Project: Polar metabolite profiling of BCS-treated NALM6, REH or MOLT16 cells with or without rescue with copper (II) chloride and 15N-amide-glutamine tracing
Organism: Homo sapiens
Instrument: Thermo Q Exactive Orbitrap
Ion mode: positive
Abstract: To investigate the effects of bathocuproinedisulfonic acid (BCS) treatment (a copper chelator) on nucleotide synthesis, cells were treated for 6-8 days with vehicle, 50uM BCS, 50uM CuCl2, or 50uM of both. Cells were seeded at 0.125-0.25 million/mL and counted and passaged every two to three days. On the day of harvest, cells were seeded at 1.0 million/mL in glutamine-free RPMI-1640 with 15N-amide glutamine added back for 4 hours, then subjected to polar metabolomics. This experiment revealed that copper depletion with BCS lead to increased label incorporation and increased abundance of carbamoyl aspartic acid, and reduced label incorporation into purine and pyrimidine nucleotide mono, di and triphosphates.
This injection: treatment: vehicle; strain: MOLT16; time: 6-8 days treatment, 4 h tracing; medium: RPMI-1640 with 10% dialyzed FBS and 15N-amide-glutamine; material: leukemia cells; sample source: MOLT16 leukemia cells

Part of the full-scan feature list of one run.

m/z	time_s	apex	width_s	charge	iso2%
177.114	440	6.0e5	6	-	-
197.104	440	6.0e5	9	-	-
239.066	440	5.9e5	19	-	-
184.061	440	5.9e5	29	-	-
137.071	440	5.9e5	18	-	-
165.087	440	5.9e5	4	-	-
164.082	440	5.8e5	7	-	-
208.119	440	5.8e5	4	-	-
134.071	440	5.7e5	7	-	-
139.119	440	5.5e5	6	-	-
183.077	440	5.4e5	9	-	-
145.097	440	5.4e5	6	-	-
148.087	440	5.1e5	6	-	-
182.093	440	5.1e5	9	-	-
215.103	440	5.0e5	9	-	-
139.087	440	5.0e5	6	-	-
153.066	440	4.9e5	6	-	-
183.088	440	4.9e5	7	-	-
164.093	440	4.8e5	9	-	-
142.061	440	4.8e5	7	-	-
117.066	440	4.7e5	10	-	-
176.093	440	4.7e5	7	-	-
220.119	440	4.6e5	7	-	-
200.104	440	4.6e5	10	-	-
399.249	440	4.5e5	9	-	-
158.093	440	4.5e5	18	-	-
195.123	440	4.5e5	15	-	-
259.092	440	4.4e5	12	-	-
217.119	440	4.4e5	6	-	-
157.097	440	4.4e5	7	-	-
538.006	440	4.3e5	10	-	-
460.203	440	4.3e5	6	-	-
393.020	440	4.3e5	4	-	-
188.093	440	3.9e5	7	-	-
204.124	440	3.9e5	7	-	-
438.059	440	3.9e5	6	-	-
150.059	440	3.8e5	6	-	-
233.113	440	3.8e5	7	-	-
277.102	440	3.7e5	18	-	-
137.035	440	3.6e5	7	-	-
183.124	440	3.6e5	10	-	-
180.113	440	3.6e5	10	-	-
169.061	440	3.5e5	29	-	-
172.108	440	3.5e5	4	-	-
95.060	440	3.3e5	10	-	-
127.098	440	3.3e5	41	-	-
165.066	440	3.3e5	9	-	-
202.119	440	3.2e5	10	-	-
377.165	440	3.2e5	13	-	-
278.099	440	3.1e5	15	-	-
180.077	440	3.1e5	10	-	-
212.103	440	3.1e5	25	-	-
241.154	440	3.0e5	22	-	-
124.051	440	2.9e5	13	-	-
272.087	440	2.8e5	7	-	-
239.149	440	2.8e5	115	-	-
156.066	440	2.8e5	26	-	-
135.056	440	2.5e5	10	-	-
128.071	440	2.4e5	18	-	-
119.090	440	2.4e5	28	-	-
121.076	440	2.1e5	32	-	-
244.092	440	2.0e5	25	-	-
376.134	440	1.7e5	15	-	-
211.054	440	1.7e5	7	-	-
146.081	441	4.5e5	23	-	-
289.054	441	2.7e5	16	-	-
255.043	441	2.3e5	9	-	-
431.092	441	1.5e5	12	-	-
121.088	441	1.3e5	13	-	-
336.091	441	9.9e4	16	-	-
320.077	443	3.2e5	13	-	-
124.081	443	2.0e5	29	-	-
116.064	443	1.8e5	12	-	-
438.123	443	1.6e5	40	-	-
146.981	443	1.4e5	12	-	-
384.152	444	7.8e5	10	-	-
286.054	444	1.6e5	16	-	-
405.112	444	1.4e5	29	-	-
372.138	444	1.3e5	6	-	-
786.159	444	1.3e5	10	-	-
319.064	446	5.3e5	35	-	-
124.082	446	4.1e5	23	-	-
248.095	446	2.9e5	12	-	-
290.086	446	2.4e5	23	-	-
291.081	446	1.9e5	54	-	-
341.046	446	1.4e5	10	-	-
275.074	446	1.3e5	44	-	-
212.165	446	1.2e5	63	-	-
304.102	446	1.2e5	23	-	-
463.089	446	1.1e5	6	-	-
246.060	447	4.3e5	18	-	-
175.072	447	3.6e5	18	-	-
289.072	447	3.5e5	29	-	-
305.068	447	2.0e5	35	-	-
365.117	447	1.2e5	13	-	-
194.118	447	9.6e4	15	-	-
344.057	449	3.7e5	28	-	-
228.050	449	2.9e5	23	-	-
163.133	449	1.4e5	156	-	-
329.004	449	1.2e5	28	-	-
